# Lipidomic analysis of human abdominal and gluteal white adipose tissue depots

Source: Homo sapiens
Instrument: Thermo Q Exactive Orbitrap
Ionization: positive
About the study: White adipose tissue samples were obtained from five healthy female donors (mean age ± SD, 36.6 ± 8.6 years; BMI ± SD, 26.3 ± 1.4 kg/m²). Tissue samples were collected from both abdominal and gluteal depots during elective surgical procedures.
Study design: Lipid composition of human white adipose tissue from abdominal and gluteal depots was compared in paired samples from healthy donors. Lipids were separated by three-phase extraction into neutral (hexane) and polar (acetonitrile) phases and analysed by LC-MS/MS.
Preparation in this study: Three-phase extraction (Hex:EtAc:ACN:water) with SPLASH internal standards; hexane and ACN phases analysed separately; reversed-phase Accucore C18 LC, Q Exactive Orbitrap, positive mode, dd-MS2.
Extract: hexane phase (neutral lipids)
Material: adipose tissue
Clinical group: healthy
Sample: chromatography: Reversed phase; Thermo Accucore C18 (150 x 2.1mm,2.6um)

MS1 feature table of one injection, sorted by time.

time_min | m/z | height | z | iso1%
5.66 | 302.2330 | 6.7e4 | - | -
5.70 | 402.3585 | 1.4e6 | - | -
5.70 | 783.5759 | 8.9e5 | - | -
5.70 | 301.2379 | 4.8e5 | - | -
5.70 | 430.3900 | 3.0e5 | - | -
5.70 | 306.8523 | 2.0e5 | - | -
5.70 | 674.4128 | 8.4e4 | - | -
5.70 | 472.3644 | 8.2e4 | - | -
5.70 | 308.2801 | 7.1e4 | - | -
5.75 | 816.6419 | 5.4e5 | 1 | 52
5.75 | 860.6684 | 5.2e5 | 1 | 53
5.75 | 506.3943 | 2.8e5 | - | -
5.75 | 993.7503 | 1.8e5 | - | -
5.75 | 451.3201 | 1.1e5 | - | -
5.75 | 532.4220 | 1.1e5 | - | -
5.75 | 521.3834 | 9.5e4 | - | -
5.79 | 824.6623 | 2.5e5 | 1 | 52
5.79 | 482.2887 | 1.7e5 | - | -
5.79 | 479.1795 | 1.2e5 | - | -
5.79 | 405.3009 | 9.6e4 | - | -
5.84 | 772.6158 | 5.2e5 | 1 | 44
5.84 | 829.6179 | 2.8e5 | 1 | 61
5.84 | 484.3814 | 2.2e5 | - | -
5.84 | 392.3741 | 2.1e5 | - | -
5.84 | 298.3110 | 1.8e5 | - | -
5.84 | 852.6922 | 9.4e4 | - | -
5.88 | 279.1806 | 6.4e4 | - | -
5.93 | 427.2830 | 8.1e4 | - | -
5.93 | 506.3693 | 7.6e4 | - | -
5.97 | 372.3280 | 1.0e6 | - | -
5.97 | 728.5893 | 4.9e5 | 1 | 41
5.97 | 419.3320 | 1.8e5 | 2 | 44
5.97 | 371.1019 | 1.3e5 | - | -
5.97 | 336.1293 | 7.6e4 | - | -
5.97 | 342.3739 | 7.6e4 | - | -
6.02 | 459.3032 | 9.3e5 | 1 | 31
6.02 | 338.3421 | 8.1e5 | - | -
6.02 | 684.5627 | 3.9e5 | 1 | 45
6.02 | 478.1792 | 2.3e5 | - | -
6.02 | 331.3210 | 1.4e5 | - | -
6.02 | 767.6603 | 8.0e4 | - | -
6.02 | 602.4279 | 7.6e4 | - | -
6.02 | 686.4973 | 7.1e4 | - | -
6.02 | 342.2280 | 6.9e4 | - | -
6.06 | 504.3613 | 1.3e6 | 1 | 31
6.06 | 481.2852 | 5.2e5 | - | -
6.06 | 497.2591 | 1.4e5 | - | -
6.06 | 519.3599 | 1.3e5 | - | -
6.06 | 490.3464 | 1.2e5 | - | -
6.06 | 538.1460 | 1.1e5 | - | -
6.06 | 554.4201 | 7.0e4 | - | -
6.11 | 364.3581 | 1.5e5 | - | -
6.16 | 417.8038 | 9.8e4 | - | -
6.16 | 456.1416 | 7.1e4 | - | -
6.20 | 640.5366 | 3.9e5 | 1 | 36
6.20 | 503.8877 | 1.0e5 | - | -
6.20 | 454.4629 | 9.2e4 | - | -
6.24 | 457.2725 | 4.8e5 | 1 | 35
6.24 | 476.3542 | 3.4e5 | - | -
6.24 | 437.4366 | 6.9e4 | - | -
6.24 | 780.6716 | 6.9e4 | - | -
6.24 | 504.3226 | 6.5e4 | - | -
6.29 | 376.3152 | 9.6e5 | 2 | 51
6.29 | 751.6217 | 4.6e5 | - | -
6.29 | 596.5107 | 3.6e5 | 1 | 44
6.29 | 801.5542 | 3.6e5 | - | -
6.29 | 354.3010 | 1.9e5 | - | -
6.29 | 362.2901 | 6.9e4 | - | -
6.33 | 905.8371 | 1.4e5 | - | -
6.33 | 363.2289 | 9.6e4 | - | -
6.33 | 552.3936 | 7.5e4 | - | -
6.38 | 432.3008 | 4.5e5 | - | -
6.38 | 324.3268 | 1.8e5 | - | -
6.38 | 683.3681 | 1.0e5 | - | -
6.42 | 656.5106 | 1.3e5 | - | -
6.42 | 509.4619 | 1.0e5 | - | -
6.42 | 546.4376 | 1.0e5 | - | -
6.42 | 293.1747 | 9.1e4 | - | -
6.42 | 327.3458 | 7.5e4 | - | -
6.42 | 273.1854 | 6.9e4 | - | -
6.42 | 272.2226 | 6.7e4 | - | -
6.47 | 552.4845 | 3.5e5 | 1 | 37
6.47 | 423.3269 | 3.4e5 | - | -
6.47 | 551.3940 | 1.3e5 | - | -
6.47 | 294.2411 | 1.1e5 | - | -
6.47 | 407.3142 | 8.4e4 | - | -
6.47 | 882.7622 | 7.9e4 | - | -
6.47 | 399.3479 | 7.5e4 | - | -
6.47 | 865.7701 | 6.5e4 | - | -
6.51 | 450.3377 | 9.0e5 | 1 | 36
6.51 | 472.3195 | 5.2e5 | - | -
6.51 | 386.4000 | 1.4e5 | - | -
6.51 | 645.4681 | 8.0e4 | - | -
6.51 | 322.2724 | 7.9e4 | - | -
6.51 | 279.1807 | 7.6e4 | - | -
6.51 | 554.4191 | 6.7e4 | - | -
6.51 | 272.9449 | 6.7e4 | - | -
6.56 | 558.4372 | 7.5e4 | - | -
6.56 | 674.4128 | 7.3e4 | - | -
6.56 | 746.5645 | 6.7e4 | - | -
